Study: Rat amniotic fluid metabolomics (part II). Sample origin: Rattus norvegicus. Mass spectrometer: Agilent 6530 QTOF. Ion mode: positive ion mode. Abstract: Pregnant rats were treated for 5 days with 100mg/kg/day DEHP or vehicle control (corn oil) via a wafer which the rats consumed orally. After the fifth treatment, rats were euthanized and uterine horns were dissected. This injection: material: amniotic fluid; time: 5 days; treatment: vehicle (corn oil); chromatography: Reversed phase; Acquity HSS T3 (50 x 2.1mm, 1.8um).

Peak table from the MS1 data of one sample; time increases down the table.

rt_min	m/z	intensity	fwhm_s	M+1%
22.90	657.454	2.3e3	4	-
22.90	615.452	2.2e3	9	-
22.90	823.576	2.2e3	3	-
22.91	339.283	1.0e4	6	-
22.91	364.213	1.0e4	3	-
22.91	181.623	9.7e3	4	-
22.91	363.246	9.6e3	2	-
22.91	647.470	8.8e3	3	-
22.91	691.498	7.4e3	3	44
22.91	648.482	6.8e3	3	-
22.91	57.071	6.5e3	4	-
22.91	909.651	5.0e3	4	57
22.91	71.086	4.7e3	4	-
22.91	335.262	3.8e3	6	-
22.91	161.608	3.5e3	3	-
22.91	507.363	3.4e3	6	-
22.91	325.211	3.1e3	3	-
22.91	451.165	3.0e3	5	-
22.91	613.429	2.6e3	4	60
22.91	602.428	2.4e3	4	-
22.92	427.339	1.3e4	3	31
22.92	383.312	1.3e4	3	21
22.92	559.418	1.2e4	3	35
22.92	317.248	1.2e4	3	28
22.92	382.296	1.2e4	3	-
22.92	178.103	9.0e3	3	35
22.92	174.632	8.2e3	5	32
22.92	199.135	4.8e3	3	-
22.92	195.144	4.5e3	4	-
22.92	394.269	4.2e3	5	-
22.92	405.238	3.2e3	4	-
22.92	473.356	2.9e3	4	-
22.92	463.328	2.2e3	3	-
22.93	433.286	8.3e3	3	38
22.93	432.277	5.8e3	3	-
22.93	307.256	2.8e3	8	-
22.93	591.458	2.2e3	4	-
22.94	293.247	1.3e4	3	-
22.94	166.100	8.5e3	4	22
22.94	305.020	2.5e3	18	-
22.95	349.272	9.0e3	6	-
22.95	411.239	5.4e3	5	36
22.95	368.220	3.7e3	2	-
22.95	565.404	3.6e3	4	-
22.95	552.404	3.0e3	3	-
22.95	310.215	2.9e3	7	-
22.95	320.285	2.6e3	2	-
22.95	511.362	2.2e3	5	-
22.96	877.726	8.0e3	21	-
22.96	234.155	2.3e3	10	-
22.96	421.318	2.2e3	4	-
22.96	158.995	2.2e3	19	-
22.97	465.371	6.8e3	7	-
22.97	901.726	6.7e3	20	62
22.97	687.546	5.5e3	14	57
22.97	205.988	2.3e3	42	-
22.97	519.394	2.1e3	4	-
22.98	286.253	9.3e3	3	25
22.98	473.353	2.2e3	13	-
22.98	323.241	2.1e3	4	-
22.98	193.126	7.7e3	11	24
22.98	854.730	7.1e3	18	38
22.98	144.978	5.3e3	55	-
22.99	309.210	1.3e4	7	-
22.99	409.240	1.1e4	6	34
22.99	350.241	1.0e4	6	-
22.99	495.343	6.7e3	6	43
22.99	379.285	6.2e3	8	-
22.99	672.433	3.2e3	2	-
22.99	100.962	2.6e3	28	-
22.99	469.354	2.5e3	4	-
22.99	694.451	2.4e3	4	75
23.00	628.412	4.9e3	3	62
23.00	967.693	4.2e3	4	51
23.00	175.622	4.2e3	6	-
23.00	650.424	4.0e3	3	72
23.00	929.756	2.8e3	18	-
23.00	485.343	2.3e3	3	-
23.00	155.127	2.2e3	48	-
23.00	369.207	2.1e3	4	-
23.01	336.326	1.0e4	3	-
23.01	584.383	6.2e3	3	78
23.01	606.397	6.0e3	3	60
23.01	360.322	4.6e3	11	-
23.01	187.641	3.1e3	3	41
23.01	593.353	2.9e3	3	62
23.01	578.421	2.6e3	4	-
23.01	615.373	2.5e3	3	-
23.01	308.687	2.4e3	4	-
23.01	200.135	2.2e3	6	-
23.02	347.230	1.2e4	2	-
23.02	540.357	8.1e3	3	49
23.02	562.371	7.3e3	3	64
23.02	174.117	3.7e3	3	-
23.02	571.347	2.6e3	3	-
23.03	174.618	1.3e4	3	-
23.03	154.102	1.2e4	3	23
23.03	518.346	7.4e3	3	62
23.03	551.361	5.8e3	4	-
23.03	496.832	3.4e3	3	-
23.03	527.321	3.1e3	3	-
23.03	474.319	5.8e3	2	55
23.04	127.970	5.7e3	4	-
23.04	452.306	4.8e3	3	-
23.04	437.344	3.6e3	8	-
23.04	430.288	3.1e3	5	-
23.05	439.315	2.9e3	3	-
23.05	793.563	2.5e3	3	-
23.05	749.539	2.4e3	3	-
23.05	563.272	2.4e3	4	-
23.06	463.355	5.6e3	5	-
23.06	705.515	2.6e3	3	-
23.06	325.241	2.2e3	3	-
23.07	381.225	1.2e4	3	32
23.07	311.237	1.1e4	3	-
23.07	397.240	1.1e4	3	-
23.07	533.366	5.6e3	3	-
23.07	661.467	4.9e3	4	-
23.07	374.306	3.0e3	2	-
23.07	371.766	2.3e3	3	-
23.08	391.284	1.3e4	3	33
23.08	427.219	9.9e3	2	-
23.08	483.344	6.0e3	3	44
23.08	74.097	5.4e3	4	-
23.08	464.368	3.7e3	5	-
23.08	617.462	3.3e3	3	-
23.08	199.125	3.1e3	3	-
23.08	386.751	2.9e3	3	-
23.08	573.431	2.9e3	3	34
23.08	475.240	2.8e3	3	-
23.08	485.370	2.7e3	3	-
23.08	493.210	2.4e3	3	-
23.08	71.086	2.4e3	4	-
23.08	161.131	2.2e3	3	-
23.08	149.018	2.2e3	4	-
23.08	524.362	6.4e3	5	64
23.08	529.405	3.0e3	2	-
23.08	429.239	2.8e3	3	-
23.09	604.432	2.7e3	4	58
23.09	211.933	2.6e3	22	-
23.09	521.364	2.2e3	3	86
23.10	305.017	2.2e3	5	-
23.11	497.364	1.4e4	2	63
23.11	436.341	9.6e3	8	-
23.11	181.114	9.0e3	2	-
23.11	637.452	8.7e3	3	46
23.11	403.218	7.6e3	3	-
23.11	336.289	7.3e3	3	-
23.11	269.227	6.9e3	3	-
23.11	235.168	6.8e3	3	-
23.11	231.089	6.5e3	3	-
23.11	340.233	5.3e3	3	-
23.11	359.266	5.2e3	3	-
23.11	249.186	5.0e3	4	-
23.11	244.089	3.9e3	3	-
23.11	256.228	3.3e3	3	-
23.11	221.152	3.1e3	5	-
23.11	390.217	2.8e3	2	-
23.11	357.231	2.8e3	2	-
23.11	137.131	2.7e3	3	-
23.11	179.730	2.5e3	3	-
23.11	270.234	2.5e3	4	-
23.11	359.763	2.2e3	2	-
23.12	156.985	3.1e3	38	-
23.12	117.956	2.4e3	16	-
23.13	373.244	3.5e3	4	-
23.15	263.236	5.7e3	3	-
23.15	317.245	3.9e3	4	-
23.16	267.268	4.1e3	18	-
23.16	309.747	3.3e3	2	-
23.16	469.361	2.1e3	2	-
23.17	553.381	6.2e3	5	63
23.17	542.387	3.3e3	5	53
23.17	380.295	2.6e3	4	-
23.17	307.257	2.5e3	5	-
23.18	369.232	1.1e4	4	-
23.18	334.308	9.5e3	3	-
23.18	629.479	8.1e3	3	-
23.18	465.369	8.0e3	3	-
23.18	312.327	6.4e3	3	-
23.18	391.214	5.5e3	5	-
23.18	434.213	4.9e3	3	34
23.18	421.257	4.6e3	3	-
23.18	162.117	4.5e3	5	-
23.18	355.251	4.4e3	3	-
23.18	380.225	4.0e3	6	-
23.18	453.183	4.0e3	6	-
23.18	453.244	3.8e3	3	40
23.18	501.377	3.2e3	6	-
23.18	224.606	3.0e3	5	-
23.18	327.220	3.0e3	3	-
23.18	343.740	2.8e3	4	44
23.18	649.461	2.7e3	3	-
23.18	681.424	2.7e3	3	-
23.18	971.809	2.6e3	2	63
23.18	429.281	2.3e3	3	-
23.18	448.277	2.2e3	3	-
23.18	427.252	8.7e3	4	-
23.18	127.957	7.3e3	2	-
23.18	691.458	5.9e3	3	-
23.18	647.452	5.2e3	3	-
23.18	390.332	4.7e3	3	-
23.18	444.254	3.6e3	4	-
23.18	380.228	3.5e3	5	-
23.18	411.247	2.5e3	3	-
23.18	391.334	2.5e3	5	-
23.18	440.185	2.3e3	3	-
23.18	682.507	2.2e3	3	-
23.18	368.319	2.2e3	3	-
23.19	463.323	8.7e3	2	36
23.19	901.725	6.9e3	5	60
23.19	879.737	5.0e3	5	48
23.19	441.275	2.5e3	3	-
23.19	214.985	2.3e3	16	-
23.20	211.608	3.4e3	5	-
23.20	939.599	2.4e3	2	-
23.21	192.118	5.5e3	2	-
23.21	305.020	2.2e3	8	-
23.22	306.098	8.0e3	4	-
23.22	307.107	5.2e3	4	-
23.22	623.221	4.7e3	4	43
23.22	337.104	4.1e3	5	-
23.22	621.210	3.6e3	4	58
23.22	639.180	3.2e3	4	-
23.22	603.731	2.7e3	4	-
23.22	152.071	2.2e3	4	-
23.22	609.334	2.2e3	5	-
23.22	629.241	2.1e3	4	-
23.23	413.170	1.3e4	4	22
23.23	342.123	1.2e4	4	47
23.23	285.124	1.1e4	4	22
23.23	321.121	8.6e3	4	29
23.23	614.771	7.8e3	3	-
23.23	659.271	7.2e3	4	48
23.23	283.110	6.9e3	3	-
23.23	311.108	6.7e3	3	-
23.23	635.250	5.9e3	4	44
23.23	641.202	5.8e3	4	44
23.23	369.144	5.6e3	4	30
23.23	351.132	5.3e3	4	26
23.23	660.560	4.4e3	4	49
23.23	329.151	4.2e3	4	-
23.23	284.116	4.1e3	4	-
23.23	683.239	4.1e3	4	46
23.23	913.410	4.0e3	3	56
23.23	494.227	4.0e3	4	-
23.23	940.558	4.0e3	3	-
23.23	678.526	4.0e3	4	-
23.23	689.257	3.3e3	4	39
23.23	492.214	2.9e3	4	-
23.23	697.284	2.8e3	3	-
23.23	311.605	2.7e3	4	-
23.23	675.301	2.6e3	5	-
23.23	663.194	2.6e3	2	-
23.23	599.257	2.5e3	3	-
23.23	643.233	2.5e3	4	-
23.23	729.309	2.3e3	3	-
23.23	315.135	1.3e4	4	29
23.23	721.307	1.1e4	4	41
23.23	643.432	7.3e3	3	-
23.23	631.276	6.3e3	4	45
23.23	722.308	5.4e3	4	29
23.23	759.624	5.3e3	3	-
23.23	644.438	5.1e3	3	-
23.23	511.295	4.9e3	3	-
23.23	510.789	4.3e3	3	-
23.23	525.983	4.1e3	2	-
23.23	960.547	3.8e3	3	58
23.23	479.773	3.6e3	3	83
23.23	344.349	3.6e3	3	-
23.23	554.247	2.6e3	3	-
23.23	317.151	2.6e3	5	-
23.23	347.162	2.3e3	3	-
23.23	735.288	2.3e3	4	-
23.24	697.658	1.1e4	3	48
23.24	433.265	9.7e3	4	40
23.24	440.269	6.4e3	4	-
23.24	376.300	5.3e3	6	-
23.24	412.266	4.4e3	4	-
23.24	442.264	3.6e3	3	-
23.24	681.682	3.2e3	2	52
23.24	777.599	3.0e3	3	-
23.24	414.262	2.4e3	4	-
23.25	383.400	1.3e4	4	29
23.25	369.379	1.0e4	3	-
23.25	399.257	6.5e3	3	30
23.25	419.287	3.4e3	5	-
23.25	240.628	3.3e3	4	-
23.25	349.244	2.7e3	3	-
23.26	571.410	3.4e3	5	65
23.27	582.401	9.2e3	5	62
23.27	401.341	3.4e3	2	-
23.27	200.133	3.3e3	14	-
23.28	580.430	2.8e3	3	-
23.28	383.238	2.4e3	3	-
23.28	365.263	2.6e3	8	-
23.28	158.997	2.4e3	8	-
23.28	221.150	2.2e3	12	-
23.29	185.111	5.6e3	15	-
23.29	127.980	4.9e3	7	-
23.29	708.461	2.6e3	3	59
23.30	686.451	2.9e3	4	88
23.31	664.437	4.6e3	4	60
23.31	579.393	2.8e3	3	-
23.31	453.335	2.7e3	9	-
23.32	642.422	5.6e3	3	71
23.32	322.702	3.6e3	4	-
23.33	196.137	1.3e4	4	21
23.33	290.237	1.1e4	3	37
23.33	598.400	7.6e3	4	53
23.33	620.411	6.4e3	4	69
23.33	310.751	5.1e3	3	53
23.33	220.647	5.0e3	15	-
23.33	606.449	4.8e3	3	-
23.33	322.705	3.7e3	4	-
23.33	271.263	2.9e3	2	-
23.33	425.360	2.2e3	3	-
23.33	196.135	1.1e4	4	26
23.33	589.449	2.4e3	3	-
23.33	117.959	2.2e3	5	-
23.34	554.372	8.6e3	3	60
23.34	576.388	8.4e3	4	60
23.34	411.325	3.8e3	3	-
23.34	356.241	3.0e3	3	-
23.34	315.242	2.3e3	4	-
23.35	532.361	8.2e3	3	60
23.35	585.356	3.0e3	3	81
23.35	376.352	2.9e3	2	-
23.36	423.254	3.4e3	3	33
23.36	563.349	3.1e3	3	77
23.36	200.633	3.1e3	3	-
23.36	600.441	3.1e3	5	42
23.36	413.272	2.2e3	7	-
23.36	229.941	2.2e3	5	-
23.36	600.933	2.1e3	4	-
23.37	611.419	8.2e3	8	69
23.37	510.346	8.1e3	3	60
23.37	673.581	5.7e3	38	-
23.37	541.335	3.4e3	3	46
23.37	343.262	2.8e3	3	-
23.37	371.292	2.4e3	3	-
23.38	142.991	1.1e4	104	-
23.38	488.334	7.0e3	3	55
23.38	144.978	5.6e3	5	-
23.38	205.124	4.3e3	3	-
23.38	395.307	2.6e3	4	-
23.38	466.818	2.5e3	4	-
23.38	394.278	2.3e3	3	-
23.38	466.353	6.6e3	3	-
23.38	687.547	3.8e3	7	-
23.39	444.307	4.1e3	4	44
23.39	419.314	2.4e3	4	-
23.39	821.601	2.3e3	4	-
23.39	213.137	2.2e3	5	-
23.40	571.401	3.5e3	3	45
23.40	422.301	2.9e3	2	-
23.40	214.985	2.7e3	32	25
23.40	117.957	2.3e3	9	-
23.41	777.572	2.6e3	4	51
23.42	158.996	2.6e3	39	-
23.42	229.945	2.3e3	20	-
23.42	365.256	2.3e3	8	-
23.43	316.253	1.1e4	3	-
23.43	501.358	5.9e3	4	34
23.43	733.544	3.8e3	4	47
23.43	689.527	2.7e3	4	48
23.44	319.199	3.0e3	5	-
23.44	155.129	2.3e3	4	-
23.45	347.295	1.1e4	3	-
23.45	369.276	8.9e3	3	29
23.45	309.212	2.8e3	18	-
23.45	423.253	2.6e3	3	-
23.45	601.465	2.4e3	3	-
23.45	645.495	2.4e3	4	-
23.46	640.444	7.6e3	5	74
23.46	629.453	2.9e3	5	73
23.47	473.358	5.6e3	5	31
23.48	433.331	2.2e3	4	-
23.48	309.208	2.6e3	6	-
23.48	229.944	2.5e3	34	-
23.49	633.356	1.3e4	4	67
23.49	381.329	2.8e3	4	-
23.49	425.358	2.6e3	4	-
23.50	435.225	2.3e3	4	66
23.50	128.983	2.2e3	8	-
23.51	421.334	2.6e3	7	-
23.51	467.379	2.1e3	4	50
23.52	133.930	7.4e3	54	-
23.52	739.536	4.9e3	3	50
23.52	455.322	4.1e3	4	31
23.53	717.554	9.4e3	4	46
23.53	167.066	5.6e3	5	-
23.53	380.745	3.4e3	4	-
23.53	98.962	6.4e3	103	-
23.53	185.110	6.2e3	16	-
23.54	877.727	8.4e3	29	-
23.54	147.954	5.8e3	104	-
23.54	688.550	2.3e3	20	53
23.55	101.965	1.2e4	104	-
23.56	425.339	5.4e3	3	-
